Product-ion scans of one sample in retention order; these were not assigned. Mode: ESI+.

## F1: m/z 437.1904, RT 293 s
dominant:
437.189
minor:
135.068; 136.981; 137.002; 146.988; 152.980; 154.007; 164.922; 198.010; 200.893; 205.068; 206.052; 207.092; 228.166; 246.025; 254.132; 267.009; 303.113; 304.118; 323.159; 347.150; 352.127; 356.002; 389.081; 419.269; 433.033; 433.103; 435.236

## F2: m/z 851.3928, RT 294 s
dominant:
437.193
major:
438.195
minor:
108.919; 132.978; 134.987; 135.066; 150.997; 184.060; 224.884; 255.135; 279.004; 323.134; 331.974; 334.969; 365.107; 385.232; 395.032; 396.020; 437.096; 477.174; 505.064; 588.546; 638.087; 661.252; 728.141; 789.007; 808.014; 809.016

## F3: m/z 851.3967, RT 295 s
dominant:
437.190
major:
438.192
minor:
103.988; 153.091; 183.965; 184.061; 208.912; 211.082; 237.096; 293.027; 305.187; 391.063; 392.307; 418.867; 439.193; 447.031; 453.159; 456.917; 513.899; 537.010; 585.098; 631.006; 646.051; 646.718; 663.262; 752.715; 807.998; 822.979

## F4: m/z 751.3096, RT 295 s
dominant:
437.193
major:
337.098; 438.189
minor:
119.072; 143.072; 176.051; 219.099; 272.180; 282.963; 338.102; 339.248; 349.944; 379.138; 418.940; 437.245; 439.200; 458.090; 485.292; 494.019; 528.037; 529.120; 563.084; 617.383; 619.796; 621.966; 643.860; 695.462; 701.983

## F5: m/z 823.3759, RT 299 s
dominant:
437.190
major:
184.059; 438.190
minor:
104.040; 161.996; 171.023; 192.038; 208.996; 370.268; 380.932; 406.830; 409.247; 411.156; 423.865; 437.273; 438.269; 439.193; 439.206; 440.711; 473.981; 518.787; 577.979; 604.876; 620.628; 647.932; 679.130; 712.859; 770.599

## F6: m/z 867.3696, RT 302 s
dominant:
453.164
major:
454.167
minor:
281.254; 415.205; 437.188; 438.189; 452.927; 455.164; 455.231; 456.163; 700.909
trace:
164.917; 246.999; 284.142; 285.191; 286.849; 297.114; 431.128; 439.201; 453.045; 454.977; 455.991; 480.033; 535.670; 569.072; 584.709; 738.482; 781.108

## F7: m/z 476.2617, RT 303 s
dominant:
119.069
major:
135.063
minor:
99.022; 107.068; 111.025; 119.039; 119.987; 120.070; 123.022; 124.163; 129.042; 134.987; 135.996; 189.085; 197.007; 207.129; 284.044; 296.111; 301.089; 318.895; 344.189; 352.918; 358.930; 415.075

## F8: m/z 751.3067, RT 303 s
dominant:
437.190
major:
438.195
minor:
337.105; 337.142; 437.251
trace:
86.080; 114.932; 119.070; 163.996; 176.046; 191.171; 219.055; 230.065; 307.999; 310.877; 314.875; 336.192; 337.226; 356.745; 400.670; 437.067; 437.126; 438.128; 438.260; 439.205; 456.155; 513.124; 571.156

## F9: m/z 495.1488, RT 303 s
dominant:
437.190
minor:
84.059; 135.100; 153.118; 191.048; 256.715; 286.762; 308.362; 312.246; 324.250; 329.161; 343.006; 390.780; 405.164; 407.095; 412.814; 415.456; 416.104; 432.136; 433.881; 435.975; 436.689; 438.194; 438.960; 439.198; 471.163; 477.150; 477.228

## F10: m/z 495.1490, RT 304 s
dominant:
437.189
major:
438.190
minor:
109.083; 132.992; 133.072; 134.980; 167.107; 173.044; 211.134; 229.050; 239.059; 240.161; 251.049; 262.964; 263.910; 295.024; 297.913; 303.115; 312.270; 313.258; 330.089; 351.076; 411.857; 436.976; 437.342; 439.169; 439.214; 460.054

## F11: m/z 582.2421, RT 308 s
dominant:
437.188
minor:
82.050; 94.990; 134.005; 145.918; 148.073; 167.030; 172.093; 172.117; 254.795; 303.131; 308.757; 337.097; 357.095; 371.420; 382.797; 392.133; 412.863; 437.121; 437.235; 438.194; 439.205; 439.298; 440.536; 455.749; 472.182; 491.865; 523.261

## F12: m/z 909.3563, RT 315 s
dominant:
437.188
minor:
200.778; 228.118; 240.250; 265.148; 323.727; 374.068; 426.903; 432.127; 434.146; 435.759; 435.858; 436.244; 437.268; 438.191; 439.194; 453.159; 455.197; 456.149; 494.336; 495.157; 497.159; 579.131; 605.555; 625.022; 629.533; 723.989; 899.076

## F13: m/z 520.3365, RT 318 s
dominant:
184.061
minor:
86.079; 95.070; 104.087; 105.095; 112.931; 121.013; 123.099; 125.006; 126.985; 129.050; 173.012; 184.099; 186.065; 230.041; 337.265; 355.942; 402.156; 437.183; 438.194; 438.236; 459.222
trace:
133.051; 189.173; 197.082; 204.016; 286.957; 357.143

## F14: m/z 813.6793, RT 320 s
dominant:
184.061
minor:
102.060; 124.988; 167.130; 183.816; 185.062; 257.838; 277.075; 287.883; 288.143; 313.057; 326.717; 338.094; 338.811; 366.136; 401.235; 405.980; 430.698; 437.191; 539.094; 569.081; 570.106; 587.018; 630.613; 631.555; 669.594; 695.048; 811.998

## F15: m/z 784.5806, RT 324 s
dominant:
184.063
minor:
99.066; 149.119; 186.074; 191.094; 237.099; 263.232; 274.872; 277.082; 279.140; 311.247; 339.284; 340.984; 374.195; 437.192; 437.267; 446.338; 447.338; 483.239; 541.825; 542.325; 601.507; 615.152; 634.249; 721.061; 727.009; 781.565; 784.572

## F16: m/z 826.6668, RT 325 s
dominant:
184.062
minor:
86.078; 89.104; 98.965; 151.063; 167.091; 185.055; 233.105; 261.866; 272.120; 284.118; 290.822; 291.969; 355.938; 392.885; 412.737; 419.167; 437.184; 437.749; 440.978; 464.743; 511.117; 530.639; 546.244; 595.850; 628.666; 706.314; 806.512

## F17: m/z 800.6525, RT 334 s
dominant:
184.062
minor:
86.073; 94.998; 104.087; 146.991; 185.061; 194.994; 201.116; 222.873; 227.086; 284.155; 340.287; 412.979; 437.190; 457.758; 511.167; 513.088; 541.316; 568.797; 592.192; 624.605; 662.591; 663.753; 665.275; 714.930; 743.178; 798.634; 800.655

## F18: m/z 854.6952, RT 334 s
dominant:
184.062
major:
437.188
minor:
176.067; 185.061; 217.032; 234.026; 255.087; 283.017; 332.115; 387.427; 405.844; 438.219; 453.015; 477.858; 499.708; 511.774; 622.709; 633.130; 635.849; 638.830; 708.259; 717.053; 736.328; 736.964; 753.194; 809.011; 813.568; 852.682

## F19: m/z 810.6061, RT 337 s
dominant:
184.062
minor:
44.970; 113.992; 136.061; 138.121; 176.051; 207.987; 274.079; 337.090; 343.253; 352.866; 366.126; 371.156; 387.107; 387.134; 398.076; 444.241; 453.223; 474.360; 484.810; 495.549; 501.817; 549.068; 552.951; 624.477; 627.531; 773.068; 810.594

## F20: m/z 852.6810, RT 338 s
dominant:
184.062
major:
185.066
minor:
86.076; 134.002; 134.989; 138.042; 150.992; 152.008; 183.964; 198.970; 216.070; 227.161; 314.794; 456.241; 469.292; 559.053; 568.171; 572.724; 590.244; 596.273; 606.099; 671.200; 711.978; 729.031; 758.320; 808.001; 850.666; 852.673

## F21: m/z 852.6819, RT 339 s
dominant:
184.060
major:
185.063; 407.181
minor:
103.047; 117.075; 146.965; 196.856; 244.151; 292.941; 310.103; 323.055; 324.303; 341.299; 416.177; 454.285; 512.007; 580.792; 595.083; 632.774; 650.940; 656.220; 768.546; 772.928; 775.323; 817.154; 819.338; 842.222; 850.608

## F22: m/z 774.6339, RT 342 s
dominant:
184.062
minor:
134.985; 182.117; 184.087; 185.062; 202.076; 233.139; 236.927; 241.061; 270.791; 290.934; 339.279; 361.269; 365.145; 371.156; 391.181; 397.196; 473.872; 510.403; 544.328; 576.976; 599.500; 602.210; 605.549; 606.552; 612.763; 749.369; 774.645

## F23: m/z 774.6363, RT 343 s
dominant:
184.061
minor:
65.891; 98.965; 109.095; 124.979; 162.037; 185.068; 186.087; 263.184; 274.085; 334.009; 339.276; 354.758; 355.230; 361.976; 457.214; 458.959; 510.291; 510.372; 541.821; 544.337; 551.503; 601.323; 605.551; 606.545; 655.814; 664.179; 774.634

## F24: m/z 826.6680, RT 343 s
dominant:
184.062
minor:
87.079; 97.896; 120.061; 121.067; 124.986; 164.980; 168.020; 202.987; 212.132; 221.871; 378.886; 442.261; 444.027; 456.891; 481.249; 483.000; 494.041; 502.463; 503.092; 527.960; 555.403; 600.109; 689.666; 715.170; 730.233; 767.573; 826.659

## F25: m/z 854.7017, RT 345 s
dominant:
184.063
major:
185.060
minor:
75.019; 124.986; 132.971; 158.949; 185.158; 190.019; 198.024; 204.073; 240.225; 396.266; 432.694; 496.815; 527.311; 651.047; 658.591; 669.909; 674.826; 770.395; 797.655; 807.989; 809.005; 819.061; 851.497; 851.576; 852.676; 852.971

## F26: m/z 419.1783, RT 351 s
dominant:
419.178
minor:
124.983; 176.056; 179.087; 184.966; 191.122; 229.092; 253.056; 265.841; 271.111; 278.138; 284.148; 285.105; 286.105; 290.070; 294.904; 296.805; 343.186; 357.132; 357.181; 383.139; 399.263

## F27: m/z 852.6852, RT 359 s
dominant:
184.063
minor:
82.994; 98.969; 124.997; 156.194; 158.949; 164.916; 185.066; 186.074; 229.939; 267.091; 301.143; 399.168; 405.752; 405.900; 408.849; 438.277; 478.314; 551.120; 564.982; 592.570; 644.621; 725.552; 738.531; 746.341; 789.572; 807.996; 852.697

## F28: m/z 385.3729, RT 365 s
dominant:
324.320
major:
325.322
minor:
123.101; 127.075; 133.050; 133.982; 149.081; 164.975; 165.072; 175.021; 178.014; 180.986; 182.170; 205.111; 212.227; 233.072; 240.990; 267.259; 269.092; 277.184; 287.081; 289.170; 324.384; 326.157; 326.326; 327.188; 344.078; 367.157

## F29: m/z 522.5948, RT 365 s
dominant:
522.591
major:
184.064
minor:
53.067; 85.085; 98.965; 103.951; 104.090; 124.983; 149.003; 154.988; 172.002; 184.964; 186.033; 198.125; 214.082; 267.126; 270.308; 284.145; 324.787; 354.297; 437.192; 447.292; 447.653; 463.043; 466.171; 475.228; 517.347; 519.372

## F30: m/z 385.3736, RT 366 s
dominant:
324.319
minor:
126.091; 131.070; 133.047; 134.049; 168.023; 179.172; 195.106; 236.129; 243.102; 250.076; 268.815; 271.966; 282.231; 289.136; 300.220; 323.195; 323.237; 324.364; 324.726; 325.289; 325.322; 340.181; 359.235; 366.319; 385.376
trace:
325.070

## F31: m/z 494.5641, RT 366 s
dominant:
494.563
minor:
115.964; 131.052; 133.077; 151.053; 154.081; 163.993; 176.051; 196.812; 231.161; 242.272; 242.929; 255.055; 305.197; 327.206; 345.189; 345.658; 359.261; 364.158; 382.723; 403.229; 407.271; 420.128; 421.086; 427.187; 450.434; 492.522; 493.020

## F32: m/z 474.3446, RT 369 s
dominant:
474.341
major:
113.079; 189.044; 252.269; 270.991; 329.223; 331.199; 351.024
minor:
96.903; 124.105; 176.022; 213.971; 220.922; 311.288; 332.220; 337.097; 371.168; 379.994; 416.121; 417.099; 433.286; 472.675; 472.766; 472.805

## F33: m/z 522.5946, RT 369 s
dominant:
522.593
minor:
84.067; 109.060; 124.984; 140.056; 167.030; 175.019; 176.055; 184.063; 186.071; 191.056; 217.103; 253.170; 255.049; 278.155; 281.114; 290.928; 324.916; 337.090; 339.280; 340.287; 343.220; 371.229; 378.241; 413.093; 507.354; 516.453; 520.250

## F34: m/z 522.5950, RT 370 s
dominant:
522.593
minor:
102.960; 119.072; 121.083; 124.986; 140.126; 141.138; 182.976; 203.097; 213.100; 233.048; 244.260; 253.122; 264.899; 267.188; 270.306; 271.142; 274.082; 289.011; 301.133; 323.152; 325.160; 368.171; 387.173; 428.717; 484.206; 494.359; 520.341

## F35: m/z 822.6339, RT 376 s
dominant:
184.061
minor:
106.934; 133.998; 181.830; 184.087; 185.065; 198.038; 198.956; 225.098; 232.074; 250.249; 277.976; 338.141; 339.297; 364.939; 391.318; 400.089; 401.789; 499.903; 516.032; 524.926; 551.936; 584.895; 763.550; 764.565; 789.564; 820.494; 822.623

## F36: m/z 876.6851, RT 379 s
dominant:
184.061
minor:
60.932; 74.890; 108.119; 124.984; 125.119; 146.969; 166.049; 169.221; 185.060; 216.974; 254.995; 313.265; 424.684; 449.253; 502.414; 601.527; 632.115; 689.666; 691.597; 778.388; 804.899; 814.566; 815.582; 817.611; 833.483; 874.672; 876.684

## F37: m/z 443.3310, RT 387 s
dominant:
443.331
minor:
110.088; 134.990; 170.984; 173.109; 175.016; 176.970; 179.069; 203.168; 215.267; 231.128; 232.157; 236.081; 239.056; 261.031; 261.117; 262.127; 268.307; 275.021; 304.142; 312.116; 312.288; 333.098; 371.114; 407.243; 441.325
trace:
275.882; 425.865

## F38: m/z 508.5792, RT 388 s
dominant:
508.577
minor:
165.093; 184.875; 223.049; 225.141; 241.061; 256.292; 257.254; 258.816; 271.315; 298.301; 317.743; 323.138; 393.154; 395.218; 449.094; 465.207; 465.314; 468.910; 504.444; 505.128; 505.288; 505.343; 506.357
trace:
106.019; 327.041; 504.824

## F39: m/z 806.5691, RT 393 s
dominant:
184.063
minor:
93.053; 95.071; 133.072; 146.969; 147.972; 163.996; 168.023; 173.107; 184.105; 185.062; 197.219; 203.171; 288.823; 339.269; 389.302; 390.294; 391.308; 442.229; 448.355; 495.953; 517.869; 591.396; 601.516; 623.503; 763.555; 786.570; 806.558

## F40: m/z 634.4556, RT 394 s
dominant:
634.454
minor:
106.048; 124.074; 125.066; 133.049; 155.050; 165.072; 184.054; 200.944; 224.003; 266.156; 268.294; 282.903; 285.286; 293.105; 301.134; 306.961; 307.312; 343.220; 406.036; 424.381; 431.021; 458.307; 486.883; 538.195; 558.758; 563.358; 629.913

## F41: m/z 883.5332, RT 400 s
dominant:
553.255
major:
554.259
minor:
184.062; 354.405; 555.260; 822.634
trace:
208.846; 247.160; 880.679

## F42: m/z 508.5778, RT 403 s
dominant:
508.579
minor:
256.288
trace:
85.081; 95.068; 102.100; 107.072; 133.074; 168.028; 169.016; 176.051; 176.070; 185.884; 228.223; 236.114; 236.982; 242.282; 255.236; 256.260; 268.297; 328.405; 360.314; 365.122; 389.092; 432.913; 451.286; 453.134; 458.903; 482.318

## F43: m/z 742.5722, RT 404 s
dominant:
184.062
minor:
185.064; 251.231; 265.248; 339.305; 479.976; 553.259; 603.527; 683.458; 742.567
trace:
86.078; 161.107; 178.008; 247.199; 308.282; 325.755; 391.327; 400.082; 405.292; 429.001; 452.986; 478.836; 500.308; 503.322; 538.540; 555.337; 604.529; 675.275

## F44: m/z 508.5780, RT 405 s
dominant:
508.580
minor:
216.916
trace:
97.085; 125.079; 190.916; 190.990; 219.176; 219.250; 236.970; 239.139; 241.265; 256.187; 256.300; 266.120; 284.315; 307.145; 373.074; 388.418; 413.206; 421.303; 426.382; 469.693; 471.258; 478.341; 483.957; 489.311; 492.496; 498.740

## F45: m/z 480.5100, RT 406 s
dominant:
480.510
major:
256.253
minor:
186.883; 201.096; 207.057; 207.120; 216.918; 228.228; 229.225; 235.912; 243.062; 247.245; 254.272; 256.285; 284.288; 286.297; 295.677; 297.193; 297.320; 299.930; 309.760; 321.171; 335.234; 337.089; 339.279; 352.351; 379.250; 435.348

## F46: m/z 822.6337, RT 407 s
dominant:
184.061
minor:
179.114; 179.993; 639.557; 763.560; 764.565; 765.569; 822.624
trace:
86.077; 89.040; 125.836; 146.967; 185.088; 186.066; 197.077; 216.912; 289.136; 291.205; 296.138; 312.158; 344.340; 542.487; 570.828; 635.558; 691.316; 760.511; 788.638; 796.602

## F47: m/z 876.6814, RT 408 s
dominant:
184.062
major:
876.684
minor:
137.104; 146.974; 150.114; 184.090; 185.065; 236.117; 305.996; 320.701; 349.260; 462.064; 478.845; 528.339; 544.216; 553.299; 561.241; 611.529; 757.535; 765.579; 815.598; 816.588; 817.596; 818.593; 823.111; 870.348; 873.697; 874.663

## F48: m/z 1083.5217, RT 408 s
dominant:
553.253
major:
554.258
minor:
145.074; 168.031; 267.273; 299.064; 361.273; 393.753; 411.337; 412.180; 455.312; 483.205; 553.119; 553.348; 553.714; 555.260; 671.618; 728.490; 761.153; 770.594; 790.570; 797.610; 816.595; 823.544; 824.640; 848.610; 955.562; 981.552

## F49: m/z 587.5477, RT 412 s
dominant:
587.541
minor:
119.070; 133.072; 162.032; 162.980; 184.883; 186.199; 190.049; 195.125; 212.080; 216.916; 257.092; 267.914; 309.159; 309.323; 339.163; 371.302; 371.329; 387.217; 392.224; 401.304; 405.264; 448.298; 455.278; 471.242; 555.235; 584.368; 584.863

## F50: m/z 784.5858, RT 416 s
dominant:
184.062
minor:
185.063; 339.279; 446.330; 784.578
trace:
47.076; 86.076; 97.050; 124.981; 153.118; 162.962; 175.084; 184.116; 376.295; 424.201; 435.166; 438.278; 443.274; 448.339; 462.299; 490.984; 503.457; 597.484; 599.482; 601.514; 602.519; 737.548; 780.626

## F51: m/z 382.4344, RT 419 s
dominant:
382.437
minor:
95.066; 98.909; 103.994; 112.060; 114.072; 129.917; 134.085; 135.061; 144.827; 201.099; 232.253; 239.099; 256.827; 266.075; 286.115; 300.148; 310.296; 324.319; 380.385

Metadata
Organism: Homo sapiens
MS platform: maXis
Sample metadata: method: C18 reversed-phase, positive ESI, maXis qTOF; material: mouth rinse
Project: Cross Sectional CF Sputum Samples
